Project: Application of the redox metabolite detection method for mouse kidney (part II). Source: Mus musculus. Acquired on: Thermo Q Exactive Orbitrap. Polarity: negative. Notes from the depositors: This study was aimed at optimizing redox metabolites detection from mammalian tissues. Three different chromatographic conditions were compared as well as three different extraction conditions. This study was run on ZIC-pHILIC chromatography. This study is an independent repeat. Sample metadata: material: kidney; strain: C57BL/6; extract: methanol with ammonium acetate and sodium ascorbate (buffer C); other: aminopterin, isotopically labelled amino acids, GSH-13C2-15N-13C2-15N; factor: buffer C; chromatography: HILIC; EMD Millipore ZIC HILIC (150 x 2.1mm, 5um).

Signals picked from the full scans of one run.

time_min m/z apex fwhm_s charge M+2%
9.98 223.028 7.6e4 10 - -
9.98 272.935 7.3e4 5 - -
9.98 323.015 7.2e4 9 - -
10.00 445.052 1.8e5 7 1 -
10.00 334.126 1.6e5 11 - -
10.00 439.050 1.3e5 10 - -
10.00 404.990 8.9e4 12 - -
10.02 290.945 6.5e5 12 - -
10.02 228.945 5.0e5 15 - -
10.02 421.039 3.4e5 12 1 -
10.02 495.043 3.2e5 9 1 -
10.02 176.057 2.7e5 13 - -
10.02 466.003 2.7e5 15 1 21
10.02 428.057 2.1e5 20 - -
10.02 598.037 2.1e5 8 - -
10.02 447.992 2.0e5 4 1 -
10.02 290.968 1.9e5 13 - -
10.02 248.078 1.7e5 17 - -
10.02 308.956 1.4e5 10 - -
10.02 319.044 1.3e5 10 - -
10.02 117.929 1.2e5 13 - -
10.02 465.970 1.2e5 9 1 -
10.02 480.184 8.6e4 12 - -
10.02 107.934 8.2e4 21 - -
10.02 273.942 8.1e4 8 - -
10.02 557.031 7.2e4 6 - -
10.04 411.048 1.3e5 19 1 -
10.06 211.001 6.3e5 16 - -
10.06 337.056 5.2e5 12 1 19
10.06 448.005 1.7e5 9 - -
10.06 495.101 1.6e5 10 - -
10.06 236.078 1.5e5 7 - -
10.06 144.111 1.1e5 55 - -
10.06 74.994 9.7e4 28 - -
10.06 103.040 9.4e4 19 - -
10.06 169.087 8.9e4 17 - -
10.06 220.028 8.4e4 12 - -
10.06 403.027 8.2e4 13 - -
10.06 113.061 7.4e4 45 - -
10.07 247.049 4.2e5 14 - -
10.09 515.056 7.2e5 12 1 5
10.09 303.035 6.3e5 13 2 -
10.09 71.014 6.0e5 39 - -
10.09 148.531 5.8e5 13 - -
10.09 533.066 3.2e5 11 1 -
10.09 151.040 2.8e5 188 - -
10.09 117.024 2.3e5 11 - -
10.09 230.022 2.2e5 12 - -
10.09 385.052 2.2e5 23 - -
10.09 112.012 2.0e5 24 - -
10.09 117.016 1.8e5 13 - -
10.09 361.039 1.7e5 16 - -
10.09 191.027 1.5e5 11 - -
10.09 208.046 1.4e5 21 - -
10.09 381.033 1.0e5 6 - -
10.09 485.059 7.5e4 10 - -
10.09 553.047 7.4e4 4 - -
10.11 365.054 1.9e5 14 - -
10.13 353.076 3.3e5 15 1 -
10.13 130.999 2.8e5 30 - -
10.13 425.004 2.6e5 18 - -
10.13 191.029 2.4e5 19 - -
10.13 280.023 2.3e5 12 - -
10.13 268.086 2.1e5 14 - -
10.13 218.103 1.9e5 13 - -
10.13 189.052 1.8e5 50 - -
10.13 105.936 1.6e5 76 - -
10.13 129.015 1.1e5 22 - -
10.13 490.097 1.0e5 11 - -
10.13 492.076 8.6e4 6 - -
10.13 256.094 8.4e4 9 - -
10.13 149.097 8.0e4 11 - -
10.13 296.087 8.0e4 14 - -
10.13 320.110 7.9e4 14 - -
10.13 508.108 7.4e4 9 - -
10.13 86.033 7.4e4 19 - -
10.13 139.001 7.2e4 11 - -
10.15 426.057 3.7e5 18 - -
10.15 557.081 3.1e5 26 - -
10.15 628.059 2.2e5 14 1 -
10.15 466.132 1.4e5 13 1 -
10.15 429.059 1.1e5 14 - -
10.16 152.981 7.4e5 26 - -
10.16 83.014 5.1e5 27 - -
10.16 410.047 5.1e5 19 - -
10.16 379.029 4.5e5 13 1 -
10.16 185.057 4.0e5 15 - -
10.16 210.029 2.9e5 13 - -
10.16 679.131 2.2e5 12 1 20
10.16 505.072 1.5e5 13 1 -
10.16 217.016 1.4e5 15 - -
10.16 318.020 1.2e5 12 - -
10.16 345.011 1.2e5 13 - -
10.16 143.046 1.1e5 15 - -
10.16 393.037 1.0e5 11 - -
10.16 168.955 9.5e4 9 - -
10.16 174.052 9.4e4 15 - -
10.16 531.050 8.2e4 9 - -
10.20 168.991 5.7e5 15 - -
10.20 271.105 3.2e5 15 1 -
